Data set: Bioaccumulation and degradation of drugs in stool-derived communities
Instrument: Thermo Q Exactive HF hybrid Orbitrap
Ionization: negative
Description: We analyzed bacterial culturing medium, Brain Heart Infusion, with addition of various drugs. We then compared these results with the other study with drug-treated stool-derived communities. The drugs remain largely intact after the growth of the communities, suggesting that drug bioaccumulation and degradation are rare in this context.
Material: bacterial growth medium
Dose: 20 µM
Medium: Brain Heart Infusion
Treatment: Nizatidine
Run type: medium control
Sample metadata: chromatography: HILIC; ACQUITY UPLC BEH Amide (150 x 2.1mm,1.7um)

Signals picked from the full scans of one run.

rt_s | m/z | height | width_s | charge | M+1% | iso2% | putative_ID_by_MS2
127 | 184.072 | 1.7e6 | 3 | 1 | 6 | - | C7H10N3O3-
127 | 233.104 | 4.6e7 | 2 | 1 | 13 | - | C11H13N4O2-
127 | 235.120 | 2.4e6 | 2 | 1 | 15 | - |
127 | 405.225 | 1.7e6 | 3 | 1 | 22 | - |
128 | 144.030 | 3.3e6 | 3 | 1 | 6 | - |
128 | 625.336 | 1.7e6 | 4 | 1 | 32 | 9 |
128 | 268.178 | 3.3e6 | 3 | 1 | 14 | - |
129 | 190.072 | 2.8e6 | 3 | 1 | 8 | - | C7H12NO5-
130 | 279.110 | 1.1e7 | 2 | 1 | 12 | 1 | C12H15N4O4-
130 | 347.098 | 2.3e6 | 2 | 1 | 14 | - | C13H16N4NaO6-
130 | 489.272 | 9.4e6 | 3 | 1 | 27 | 5 |
130 | 269.081 | 4.1e6 | 2 | 1 | 13 | 31 |
130 | 229.098 | 2.3e6 | 2 | - | - | - |
131 | 314.209 | 2.0e6 | 4 | 1 | 17 | - | C15H28N3O4-
131 | 525.249 | 2.5e6 | 3 | 1 | 28 | 35 |
132 | 195.811 | 1.3e7 | 3 | - | - | - |
132 | 150.041 | 1.2e7 | 3 | 1 | 5 | - |
132 | 255.822 | 4.9e6 | 2 | - | - | - |
132 | 257.819 | 4.9e6 | 2 | - | - | - |
132 | 205.839 | 1.8e6 | 3 | - | - | - |
132 | 207.836 | 1.7e6 | 2 | - | - | - |
132 | 259.816 | 1.6e6 | 2 | - | - | - |
132 | 186.018 | 4.3e6 | 2 | 1 | 4 | 34 |
132 | 412.128 | 2.7e6 | 2 | 1 | 24 | 27 |
132 | 376.152 | 1.8e6 | 2 | 1 | 21 | - |
132 | 395.194 | 5.8e7 | 2 | 1 | 21 | 3 | C18H27N4O6-
132 | 197.808 | 1.5e7 | 3 | 1 | 2 | 48 |
132 | 431.171 | 9.8e6 | 2 | 1 | 18 | 25 | C18H28ClN4O6-
132 | 556.314 | 3.5e6 | 3 | 1 | 29 | - |
132 | 223.072 | 2.9e6 | 2 | - | - | - |
132 | 191.019 | 2.6e6 | 3 | 1 | 8 | - |
132 | 128.035 | 2.3e6 | 7 | - | - | - |
132 | 180.066 | 1.9e6 | 2 | 1 | 11 | - |
133 | 229.156 | 5.9e7 | 3 | 1 | 13 | 1 | C11H21N2O3-
133 | 160.842 | 5.5e7 | 3 | - | - | - |
133 | 162.839 | 5.0e7 | 5 | 1 | 3 | 31 |
133 | 265.133 | 1.9e7 | 3 | 1 | 11 | 31 | C11H22ClN2O3-
133 | 334.118 | 1.8e7 | 3 | 1 | 14 | 32 |
133 | 263.140 | 8.5e6 | 2 | 1 | 15 | - |
133 | 187.037 | 6.3e6 | 2 | 1 | 5 | 31 |
133 | 158.846 | 3.0e6 | 5 | - | - | - |
133 | 160.007 | 2.8e6 | 2 | - | - | - | C5H6NO3S-
133 | 402.119 | 1.7e6 | 2 | 1 | 11 | - |
133 | 356.129 | 1.7e6 | 3 | 1 | 16 | - |
133 | 298.141 | 1.3e7 | 3 | 1 | 15 | 2 |
133 | 528.283 | 1.1e7 | 3 | 1 | 32 | 6 |
133 | 342.167 | 5.4e6 | 2 | 1 | 15 | - | C15H24N3O6-
133 | 378.144 | 3.7e6 | 2 | 1 | 19 | 30 | C15H25ClN3O6-
133 | 299.117 | 2.4e6 | 2 | 1 | 20 | 34 | C14H20N2O3 [M+Cl]-
134 | 335.092 | 3.0e6 | 2 | 1 | 18 | 29 |
134 | 210.088 | 2.1e6 | 3 | 1 | 11 | - | C9H12N3O3-
135 | 80.974 | 2.9e6 | 3 | - | - | - |
135 | 134.894 | 2.1e6 | 4 | - | - | - |
135 | 190.072 | 6.8e6 | 3 | 1 | 8 | 5 | C7H12NO5-
135 | 293.151 | 2.3e6 | 2 | 1 | 16 | - |
135 | 288.124 | 1.0e7 | 2 | 1 | 12 | 33 |
135 | 324.100 | 7.8e6 | 2 | 1 | 11 | 67 |
135 | 277.083 | 6.3e6 | 3 | 1 | 15 | - | C13H13N2O5-
135 | 313.060 | 3.9e6 | 3 | 1 | 15 | 36 |
135 | 236.044 | 2.3e6 | 2 | - | - | - |
136 | 160.842 | 4.5e7 | 2 | - | - | - |
136 | 164.836 | 1.3e7 | 2 | - | - | - |
136 | 243.065 | 7.9e6 | 2 | 1 | 10 | 32 | C9H12ClN4O2-
136 | 261.128 | 7.1e6 | 2 | 1 | 10 | 4 |
136 | 128.035 | 6.7e6 | 4 | - | - | - |
136 | 391.209 | 4.5e6 | 4 | 1 | 21 | - |
136 | 366.090 | 3.0e6 | 2 | 1 | 13 | 46 |
136 | 215.033 | 2.5e6 | 5 | 1 | 8 | 37 |
136 | 185.056 | 2.3e6 | 2 | - | - | - |
136 | 297.105 | 2.0e6 | 2 | 1 | 13 | 38 |
136 | 330.113 | 1.9e6 | 2 | - | - | - |
136 | 427.185 | 1.7e6 | 4 | 1 | 19 | 34 |
136 | 342.167 | 7.6e6 | 2 | 1 | 15 | - | C15H24N3O6-
136 | 378.144 | 7.4e6 | 1 | 1 | 12 | 33 | C15H25ClN3O6-
136 | 227.050 | 6.3e6 | 2 | 1 | 11 | - | C9H11N2O3S-
136 | 211.072 | 4.1e6 | 2 | 1 | 19 | - | C9H11N2O4-
136 | 108.901 | 4.0e6 | 1 | - | - | - |
136 | 250.060 | 3.3e6 | 2 | - | - | - |
136 | 257.819 | 3.3e6 | 1 | - | - | - |
136 | 255.822 | 3.2e6 | 2 | - | - | - |
136 | 110.898 | 2.9e6 | 2 | - | - | - |
136 | 215.104 | 2.3e6 | 2 | - | - | - |
136 | 286.141 | 2.1e6 | 2 | 1 | 9 | - |
136 | 190.018 | 2.0e6 | 2 | - | - | - |
136 | 405.155 | 2.0e6 | 1 | - | - | - |
137 | 419.207 | 4.2e6 | 2 | 1 | 22 | 32 |
137 | 326.209 | 3.5e6 | 5 | 1 | 17 | - | C16H28N3O4-
137 | 383.230 | 4.3e7 | 2 | 1 | 19 | 2 | C18H31N4O5-
137 | 112.985 | 7.5e6 | 3 | - | - | - |
137 | 207.088 | 4.8e6 | 2 | 1 | 10 | - | C9H11N4O2-
137 | 459.229 | 3.9e6 | 2 | 1 | 21 | - |
137 | 133.050 | 2.7e6 | 2 | - | - | - |
137 | 277.015 | 2.3e6 | 2 | - | - | - |
137 | 330.204 | 1.8e6 | 2 | - | - | - |
137 | 314.209 | 1.7e6 | 2 | - | - | - |
137 | 164.071 | 1.3e8 | 2 | 1 | 8 | - | C9H10NO2-
137 | 203.082 | 2.6e7 | 2 | 1 | 11 | - |
137 | 287.044 | 1.1e7 | 2 | 1 | 13 | 7 |
137 | 367.107 | 2.6e6 | 1 | - | - | - |
137 | 147.044 | 2.0e6 | 2 | - | - | - |
137 | 214.083 | 2.0e6 | 3 | 1 | 7 | - |
138 | 248.033 | 2.2e7 | 2 | 1 | 11 | 8 |
138 | 331.995 | 2.2e6 | 2 | 1 | 13 | 18 |
138 | 371.006 | 1.9e6 | 2 | 1 | 14 | 11 |
138 | 128.959 | 4.8e7 | 2 | 1 | 2 | 8 |
138 | 415.956 | 1.7e6 | 2 | 1 | 12 | 20 |
139 | 130.087 | 2.3e7 | 1 | 1 | 14 | - |
139 | 252.147 | 5.1e6 | 2 | 1 | 12 | - |
139 | 298.152 | 3.8e6 | 2 | 1 | 13 | - | C12H20N5O4-
139 | 296.882 | 5.5e6 | 3 | 1 | 5 | 21 |
139 | 212.921 | 2.3e6 | 3 | - | - | - |
139 | 130.087 | 4.7e7 | 3 | 1 | 7 | - |
139 | 214.049 | 8.4e6 | 2 | 1 | 9 | 8 |
139 | 380.844 | 3.1e6 | 2 | 1 | 6 | 29 |
140 | 151.061 | 2.2e6 | 4 | 1 | 5 | - |
141 | 133.050 | 2.7e6 | 2 | - | - | - |
142 | 227.140 | 3.3e7 | 3 | 1 | 12 | 1 | C11H19N2O3-
142 | 407.204 | 6.1e6 | 3 | 1 | 19 | 3 |
142 | 193.073 | 4.1e6 | 2 | 1 | 9 | - |
142 | 330.204 | 2.0e6 | 3 | 1 | 14 | - | C15H28N3O5-
142 | 215.033 | 1.1e7 | 2 | 1 | 7 | 34 |
142 | 180.066 | 1.0e7 | 2 | 1 | 9 | - | C9H10NO3-
142 | 179.056 | 9.3e6 | 3 | 1 | 7 | - |
142 | 300.193 | 7.3e6 | 3 | 1 | 15 | - | C14H26N3O4-
142 | 320.162 | 3.1e6 | 2 | 1 | 16 | - |
143 | 309.134 | 3.7e6 | 2 | 1 | 12 | 33 |
143 | 316.188 | 3.3e6 | 3 | 1 | 15 | - | C14H26N3O5-
143 | 318.149 | 3.2e6 | 2 | 1 | 13 | 5 | C13H24N3O4S-
143 | 89.024 | 3.0e6 | 6 | - | - | - |
143 | 225.062 | 2.9e6 | 3 | 1 | 9 | - |
143 | 276.018 | 1.9e6 | 2 | 1 | 10 | - |
143 | 328.152 | 6.3e6 | 3 | 1 | 14 | 2 |
143 | 282.085 | 3.9e6 | 2 | 1 | 13 | - |
143 | 273.157 | 3.7e6 | 2 | 1 | 11 | - | C11H21N4O4-
143 | 116.035 | 2.6e6 | 3 | 1 | 4 | - |
143 | 215.104 | 2.5e6 | 2 | 1 | 10 | - |
143 | 319.162 | 2.2e6 | 2 | - | - | - |
144 | 247.112 | 8.8e6 | 2 | 1 | 11 | 4 |
144 | 574.337 | 1.8e6 | 4 | 1 | 33 | 7 |
144 | 162.077 | 3.1e6 | 3 | 1 | 6 | - |
145 | 286.178 | 1.7e7 | 3 | 1 | 13 | 1 | C13H24N3O4-
145 | 128.035 | 3.2e6 | 5 | - | - | - |
145 | 130.014 | 1.8e6 | 2 | - | - | - |
145 | 215.140 | 1.3e7 | 3 | 1 | 11 | - |
145 | 395.204 | 3.6e6 | 2 | 1 | 17 | 2 |
145 | 560.277 | 3.2e6 | 3 | 1 | 26 | - |
145 | 322.154 | 2.4e6 | 3 | 1 | 15 | 34 | C13H25ClN3O4-
145 | 466.241 | 2.1e6 | 3 | 1 | 22 | - |
146 | 119.034 | 3.6e7 | 5 | 1 | 4 | 1 | C4H7O4-
146 | 160.061 | 1.2e7 | 2 | 1 | 7 | - |
146 | 299.099 | 6.9e6 | 5 | 1 | 11 | 3 |
146 | 190.072 | 2.6e6 | 2 | 1 | 7 | - | C7H12NO5-
146 | 340.125 | 2.5e6 | 2 | 1 | 13 | - |
146 | 211.028 | 2.5e6 | 3 | 1 | 6 | 5 | C6H11O6S-
147 | 215.033 | 1.7e7 | 4 | 1 | 7 | 34 |
147 | 148.043 | 1.3e7 | 3 | 1 | 5 | 5 |
147 | 114.019 | 3.4e6 | 2 | 1 | 4 | - |
147 | 155.009 | 2.9e6 | 2 | 1 | 5 | - |
147 | 197.012 | 1.8e6 | 3 | 1 | 6 | 6 | C5H9O6S-
147 | 415.173 | 1.7e6 | 2 | 1 | 17 | - |
147 | 235.109 | 3.8e6 | 3 | 1 | 14 | - | Ala-phe, C12H16N2O3 [M-H]-
148 | 330.204 | 4.2e6 | 3 | 1 | 17 | - | C15H28N3O5-
148 | 265.120 | 2.3e6 | 3 | 1 | 13 | - | C13H18N2O4 [M-H]-
148 | 231.932 | 4.8e6 | 3 | - | - | - |
148 | 650.389 | 3.0e6 | 2 | 1 | 32 | 9 |
148 | 116.928 | 2.5e6 | 3 | - | - | - |
148 | 216.088 | 2.4e6 | 2 | 1 | 9 | - |
149 | 112.985 | 1.6e7 | 6 | - | - | - |
149 | 328.045 | 3.7e6 | 2 | 1 | 9 | - |
149 | 293.049 | 3.6e6 | 6 | 1 | 11 | - |
149 | 229.083 | 3.4e6 | 2 | 1 | 11 | - | C9H13N2O5-
149 | 185.056 | 3.3e6 | 2 | 1 | 9 | - | C7H9N2O4-
149 | 115.920 | 1.7e6 | 2 | - | - | - |
149 | 201.124 | 1.2e7 | 2 | 1 | 9 | - |
149 | 381.188 | 5.7e6 | 2 | 1 | 15 | - |
149 | 89.024 | 5.1e6 | 5 | 1 | 3 | - |
149 | 161.045 | 2.4e6 | 5 | - | - | - |
149 | 213.124 | 2.0e6 | 5 | 1 | 12 | - | C10H17N2O3-
149 | 71.013 | 1.6e6 | 2 | - | - | - |
150 | 173.926 | 1.9e6 | 2 | - | - | - |
150 | 115.920 | 4.1e6 | 3 | - | - | - |
151 | 199.072 | 3.1e6 | 2 | 1 | 7 | - |
151 | 112.985 | 9.2e7 | 4 | 1 | 2 | 1 |
151 | 248.960 | 1.6e7 | 3 | 1 | 5 | 1 |
151 | 316.948 | 1.3e7 | 3 | 1 | 6 | 2 |
151 | 180.973 | 9.0e6 | 3 | 1 | 3 | 1 |
151 | 384.936 | 7.7e6 | 3 | 1 | 6 | 3 |
151 | 452.923 | 5.4e6 | 3 | 1 | 8 | 3 |
151 | 520.911 | 3.9e6 | 3 | 1 | 10 | 4 |
151 | 588.898 | 3.1e6 | 3 | 1 | 13 | 4 |
151 | 656.886 | 2.0e6 | 3 | 1 | 11 | 4 |
151 | 724.874 | 1.7e6 | 3 | 1 | 14 | 5 |
152 | 128.034 | 1.1e7 | 2 | - | - | - |
152 | 116.071 | 4.7e6 | 3 | 1 | 6 | - |
153 | 115.920 | 5.1e6 | 4 | - | - | - |
153 | 100.933 | 4.3e6 | 5 | - | - | - |
153 | 255.096 | 1.9e6 | 3 | 1 | 11 | - |
153 | 129.038 | 5.0e6 | 2 | - | - | - |
153 | 144.923 | 2.6e6 | 7 | - | - | - |
153 | 264.010 | 1.6e6 | 3 | 1 | 11 | - |
154 | 89.024 | 6.8e6 | 2 | 1 | 3 | - |
154 | 181.071 | 5.4e6 | 2 | 1 | 7 | - |
154 | 187.108 | 1.8e7 | 3 | 1 | 9 | - | C8H15N2O3-
154 | 196.022 | 1.2e7 | 3 | 1 | 7 | - |
154 | 119.034 | 1.1e7 | 2 | 1 | 6 | - |
154 | 453.199 | 2.4e6 | 3 | 1 | 20 | - |
154 | 128.035 | 2.3e8 | 2 | 1 | 6 | 1 |
154 | 225.061 | 2.1e7 | 4 | 1 | 8 | - |
154 | 231.135 | 7.0e6 | 2 | 1 | 9 | - |
154 | 367.172 | 5.8e6 | 2 | 1 | 15 | - |
154 | 113.024 | 4.0e6 | 4 | 1 | 5 | - |
154 | 279.060 | 3.9e6 | 2 | 1 | 11 | - |
154 | 161.045 | 3.5e6 | 4 | 1 | 7 | - |
154 | 310.115 | 3.2e6 | 2 | 1 | 12 | - |
154 | 293.049 | 2.8e6 | 3 | 1 | 11 | - |
154 | 285.083 | 2.3e6 | 2 | - | - | - |
154 | 101.024 | 2.1e6 | 2 | - | - | - |
154 | 146.045 | 1.9e6 | 2 | - | - | - |
154 | 299.099 | 1.8e6 | 2 | - | - | - |
155 | 308.099 | 1.1e8 | 2 | 1 | 12 | 2 |
155 | 105.018 | 9.4e6 | 2 | - | - | - |
155 | 149.045 | 7.1e6 | 2 | 1 | 6 | - |
155 | 163.061 | 3.5e6 | 2 | 1 | 7 | - |
155 | 397.183 | 3.3e6 | 2 | 1 | 22 | - |
155 | 229.083 | 3.0e6 | 2 | 1 | 9 | - |
155 | 227.960 | 2.3e6 | 2 | - | - | - |
155 | 288.157 | 2.2e6 | 2 | 1 | 11 | - |
155 | 292.140 | 1.6e6 | 2 | - | - | - |
155 | 179.056 | 3.4e7 | 4 | 1 | 7 | 1 |
155 | 133.014 | 2.2e7 | 2 | 1 | 4 | - | C4H5O5-
155 | 119.034 | 9.5e6 | 2 | 1 | 7 | - |
155 | 174.040 | 4.8e6 | 2 | - | - | - |
155 | 147.029 | 3.7e6 | 2 | - | - | - |
155 | 182.996 | 2.6e6 | 1 | - | - | - |
155 | 116.928 | 2.0e6 | 2 | - | - | - |
155 | 215.033 | 1.8e6 | 2 | - | - | - |
155 | 191.019 | 5.2e8 | 2 | 1 | 7 | 1 | Citric acid, C6H8O7 [M-H]-
155 | 111.008 | 1.9e7 | 2 | 1 | 7 | - |
155 | 257.078 | 1.6e7 | 2 | 1 | 10 | - | C10H13N2O6-
155 | 89.024 | 6.3e6 | 2 | - | - | - |
155 | 173.009 | 3.5e6 | 2 | - | - | - |
155 | 87.008 | 3.5e6 | 2 | - | - | - |
155 | 682.379 | 1.7e6 | 2 | 1 | 34 | - |
155 | 129.019 | 1.6e6 | 2 | - | - | - |
156 | 91.003 | 4.1e6 | 11 | 1 | 4 | - |
156 | 130.087 | 2.3e6 | 4 | - | - | - |
156 | 666.348 | 1.7e6 | 2 | 1 | 45 | - |
156 | 342.167 | 1.8e6 | 2 | - | - | - | C15H24N3O6-
157 | 243.062 | 2.3e7 | 2 | 1 | 9 | 1 | C9H11N2O6-
157 | 173.093 | 2.0e7 | 2 | 1 | 7 | - |
157 | 215.067 | 1.8e7 | 2 | 1 | 10 | - |
157 | 135.029 | 1.1e7 | 4 | 1 | 4 | - | Threonic acid, C4H8O5 [M-H]-
157 | 185.093 | 2.2e6 | 2 | - | - | - | C8H13N2O3-
158 | 259.130 | 3.1e7 | 3 | 1 | 11 | 2 |
159 | 217.119 | 1.8e7 | 3 | 1 | 10 | - | C9H17N2O4-
159 | 256.094 | 6.2e6 | 2 | 1 | 12 | - |
159 | 330.167 | 3.2e6 | 3 | - | - | - |
159 | 232.046 | 2.2e6 | 2 | 1 | 9 | - | C8H10NO7-
159 | 258.146 | 9.7e6 | 2 | 1 | 11 | - |
159 | 426.236 | 3.8e6 | 2 | 1 | 20 | - |
159 | 383.059 | 3.3e6 | 2 | 1 | 18 | 10 |
159 | 672.337 | 3.0e6 | 3 | 1 | 35 | 11 |
159 | 237.088 | 2.4e6 | 2 | 1 | 10 | - |
159 | 397.183 | 2.1e6 | 2 | 1 | 18 | - |
159 | 293.049 | 2.0e6 | 3 | - | - | - |
159 | 235.076 | 1.8e6 | 2 | 1 | 9 | - |
160 | 359.120 | 3.9e7 | 2 | 1 | 13 | 3 |
160 | 174.077 | 3.2e7 | 2 | 1 | 7 | - | C7H12NO4-
160 | 203.103 | 9.8e6 | 2 | 1 | 10 | - |
160 | 88.039 | 3.0e6 | 1 | 1 | 8 | - |
160 | 161.045 | 2.5e6 | 3 | - | - | - |
160 | 274.141 | 2.1e6 | 5 | 1 | 12 | - |
160 | 412.220 | 2.0e6 | 3 | 1 | 22 | - |
160 | 179.056 | 3.1e8 | 2 | 1 | 7 | 1 |
160 | 230.115 | 4.4e6 | 2 | 1 | 10 | - | C9H16N3O4-
160 | 213.007 | 4.2e6 | 2 | - | - | - | C5H9O7S-
160 | 190.971 | 3.6e6 | 5 | - | - | - |
160 | 231.932 | 3.0e6 | 7 | - | - | - |
160 | 425.178 | 2.9e6 | 2 | - | - | - |
160 | 116.071 | 2.5e6 | 12 | 1 | 7 | - |
160 | 230.067 | 2.0e6 | 2 | - | - | - |
160 | 342.167 | 9.8e6 | 2 | 1 | 16 | - | C15H24N3O6-
160 | 290.088 | 7.7e6 | 7 | 1 | 15 | - | C11H16NO8-
160 | 88.040 | 4.5e6 | 2 | 1 | 5 | - |
160 | 130.087 | 4.1e6 | 6 | 1 | 7 | - |
160 | 277.086 | 4.0e6 | 2 | 1 | 15 | - | C10H17N2O5S-
160 | 318.167 | 2.8e6 | 2 | 1 | 16 | - | C13H24N3O6-
160 | 504.148 | 1.8e6 | 2 | - | - | - |
160 | 345.104 | 1.8e6 | 2 | - | - | - |
161 | 165.040 | 1.9e7 | 3 | 1 | 5 | - | C5H9O6-
161 | 242.078 | 5.0e6 | 3 | 1 | 8 | - |
161 | 301.152 | 4.2e6 | 3 | 1 | 14 | - | C12H21N4O5-
161 | 304.152 | 3.5e6 | 3 | 1 | 11 | - |
161 | 386.121 | 3.3e6 | 2 | 1 | 15 | - | C15H20N3O9-
161 | 244.130 | 1.5e7 | 3 | 1 | 11 | - | C10H18N3O4-
161 | 316.152 | 4.8e6 | 4 | 1 | 13 | - | C13H22N3O6-
162 | 339.033 | 2.2e6 | 3 | - | - | - |
162 | 421.183 | 1.7e6 | 3 | 1 | 17 | - |
162 | 112.985 | 7.4e6 | 7 | - | - | - |
162 | 267.146 | 3.9e6 | 3 | 1 | 14 | - |
162 | 215.104 | 3.1e6 | 2 | 1 | 11 | - |
162 | 288.157 | 2.4e6 | 2 | - | - | - |
162 | 484.242 | 1.7e6 | 3 | 1 | 22 | - |
163 | 118.050 | 1.1e8 | 3 | 1 | 4 | 1 | C4H9NO3 [M-H]-
163 | 245.114 | 3.9e7 | 2 | 1 | 11 | 1 | C10H17N2O5-
163 | 138.970 | 1.4e7 | 2 | - | - | - |
163 | 442.231 | 5.3e6 | 3 | 1 | 16 | - |
163 | 191.067 | 3.5e6 | 5 | - | - | - |
163 | 232.046 | 3.4e6 | 2 | - | - | - |
163 | 346.162 | 3.3e6 | 6 | 1 | 18 | - | C14H24N3O7-
163 | 304.034 | 3.2e6 | 2 | 1 | 10 | - |
163 | 302.136 | 2.8e6 | 4 | 1 | 14 | - |
163 | 94.980 | 2.4e6 | 2 | - | - | - |
163 | 74.024 | 2.0e6 | 3 | - | - | - |
163 | 170.990 | 1.9e6 | 2 | - | - | - |
163 | 231.099 | 3.1e7 | 2 | 1 | 10 | 1 | C9H15N2O5-
163 | 159.077 | 7.3e6 | 3 | 1 | 7 | - |
163 | 203.103 | 1.0e7 | 2 | 1 | 10 | - |
163 | 344.040 | 4.2e6 | 2 | 1 | 9 | - |
164 | 388.173 | 3.0e6 | 3 | 1 | 18 | - | C16H26N3O8-
164 | 374.157 | 1.7e6 | 8 | - | - | - |
165 | 364.199 | 1.5e7 | 2 | 1 | 18 | 2 | C17H26N5O4-
165 | 260.125 | 1.1e7 | 2 | 1 | 11 | 1 |
165 | 580.311 | 2.9e6 | 2 | 1 | 30 | - |
165 | 228.099 | 5.9e6 | 2 | 1 | 9 | - | C9H14N3O4-
165 | 558.279 | 3.4e6 | 2 | 1 | 27 | 6 |
165 | 243.099 | 3.3e6 | 2 | 1 | 10 | - |
165 | 655.259 | 3.1e6 | 2 | 1 | 31 | 9 |
166 | 387.115 | 2.6e6 | 2 | 1 | 14 | 4 |
166 | 332.147 | 4.4e6 | 5 | - | - | - | C13H22N3O7-
166 | 130.087 | 3.0e6 | 14 | - | - | - |
167 | 164.038 | 1.2e7 | 2 | - | - | - | Methionine sulfoxide, C5H11NO3S [M-H]-
167 | 345.178 | 5.2e6 | 3 | 1 | 14 | - |
167 | 463.151 | 2.9e6 | 3 | 1 | 22 | - |
167 | 145.061 | 7.5e6 | 1 | 1 | 11 | 2 | C5H9N2O3-
167 | 265.094 | 4.8e6 | 3 | 1 | 12 | - |
167 | 346.056 | 4.1e6 | 3 | 1 | 12 | 3 | 3'-AMP, C10H14N5O7P [M-H]-
167 | 230.115 | 1.9e6 | 3 | 1 | 11 | - |
167 | 302.101 | 1.8e7 | 2 | 1 | 10 | 2 | C9H21NO8P-
167 | 242.080 | 2.6e6 | 2 | 1 | 6 | - | C7H17NO6P-
168 | 112.985 | 5.7e6 | 3 | - | - | - |
168 | 131.045 | 5.1e6 | 2 | - | - | - |
168 | 286.189 | 2.4e6 | 5 | 1 | 12 | - | C12H24N5O3-
168 | 245.043 | 2.3e6 | 2 | - | - | - |
168 | 201.088 | 1.8e6 | 2 | - | - | - |
168 | 104.034 | 6.9e7 | 2 | 1 | 3 | 1 |
168 | 189.088 | 1.1e7 | 2 | 1 | 7 | - |
168 | 258.182 | 7.6e6 | 3 | 1 | 9 | - | C12H24N3O3-
168 | 256.130 | 5.2e6 | 2 | 1 | 12 | - |
168 | 242.115 | 5.1e6 | 2 | 1 | 12 | - |
168 | 267.146 | 4.4e6 | 3 | 1 | 15 | - |
168 | 107.053 | 2.2e6 | 2 | - | - | - |
168 | 475.205 | 2.0e6 | 2 | 1 | 17 | - |
168 | 292.167 | 1.9e6 | 2 | - | - | - |
168 | 373.173 | 1.6e6 | 2 | - | - | - |
169 | 190.072 | 9.6e6 | 2 | 1 | 8 | - |
169 | 323.029 | 7.4e6 | 2 | 1 | 11 | - |
169 | 360.142 | 6.1e6 | 2 | - | - | - |
169 | 213.007 | 2.0e6 | 2 | - | - | - |
169 | 195.051 | 1.6e7 | 3 | 1 | 7 | 1 | C6H12O7 [M-H]-
169 | 113.035 | 3.1e6 | 2 | - | - | - |
169 | 196.976 | 2.4e6 | 2 | - | - | - |
169 | 132.049 | 2.0e6 | 2 | - | - | - |
169 | 146.045 | 3.3e8 | 2 | 1 | 5 | 1 | C5H8NO4-
169 | 128.035 | 1.6e7 | 3 | 1 | 5 | - |
169 | 102.055 | 1.2e7 | 2 | 1 | 4 | - |
169 | 191.069 | 2.6e6 | 3 | - | - | - |
169 | 190.972 | 2.4e6 | 10 | 1 | 7 | - |
169 | 618.264 | 1.9e6 | 2 | 1 | 32 | - |
169 | 149.064 | 1.8e6 | 2 | - | - | - |
170 | 128.035 | 1.6e7 | 3 | 1 | 6 | - |
170 | 219.098 | 8.5e6 | 2 | 1 | 7 | - |
170 | 227.115 | 3.9e6 | 2 | 1 | 10 | - | C9H15N4O3-
170 | 239.077 | 1.6e6 | 2 | - | - | - |
170 | 214.048 | 1.7e7 | 2 | 1 | 5 | - | C5H13NO6P-
170 | 217.083 | 1.7e7 | 2 | 1 | 8 | - |
170 | 190.969 | 1.9e6 | 1 | 1 | 9 | - |
170 | 228.099 | 1.7e6 | 2 | - | - | - | C9H14N3O4-
170 | 191.065 | 1.7e6 | 3 | - | - | - |
171 | 395.205 | 1.8e6 | 5 | 1 | 21 | - |
171 | 168.981 | 1.4e7 | 2 | 1 | 3 | 4 |
171 | 359.158 | 8.7e6 | 2 | 1 | 17 | - | C14H23N4O7-
171 | 104.035 | 5.6e6 | 2 | - | - | - |
171 | 550.216 | 2.3e6 | 3 | 1 | 33 | - |
171 | 225.061 | 1.0e7 | 2 | 1 | 8 | 2 |
171 | 175.072 | 6.4e6 | 3 | 1 | 7 | - | C6H11N2O4-
171 | 203.067 | 5.2e6 | 3 | 1 | 7 | - | C7H11N2O5-
171 | 461.190 | 2.3e6 | 3 | 1 | 21 | - |
171 | 488.163 | 2.2e6 | 2 | 1 | 22 | - |
171 | 556.165 | 1.9e6 | 2 | - | - | - |
172 | 243.018 | 2.5e6 | 3 | 1 | 7 | - | C6H11O8S-
172 | 517.189 | 2.4e6 | 2 | 1 | 25 | - |
172 | 387.115 | 4.5e7 | 2 | 1 | 15 | 3 |
172 | 247.094 | 7.2e6 | 2 | 1 | 9 | - |
172 | 455.102 | 2.5e6 | 2 | 1 | 17 | - |
172 | 404.105 | 1.8e6 | 2 | 1 | 12 | - |
173 | 216.099 | 2.6e6 | 2 | 1 | 9 | - | Alanyl-l-glutamine, C8H15N3O4 [M-H]-
173 | 524.248 | 1.8e6 | 2 | 1 | 27 | - |
173 | 233.078 | 4.5e6 | 2 | 1 | 8 | - | C8H13N2O6-
173 | 176.056 | 4.1e6 | 2 | 1 | 6 | - | C6H10NO5-
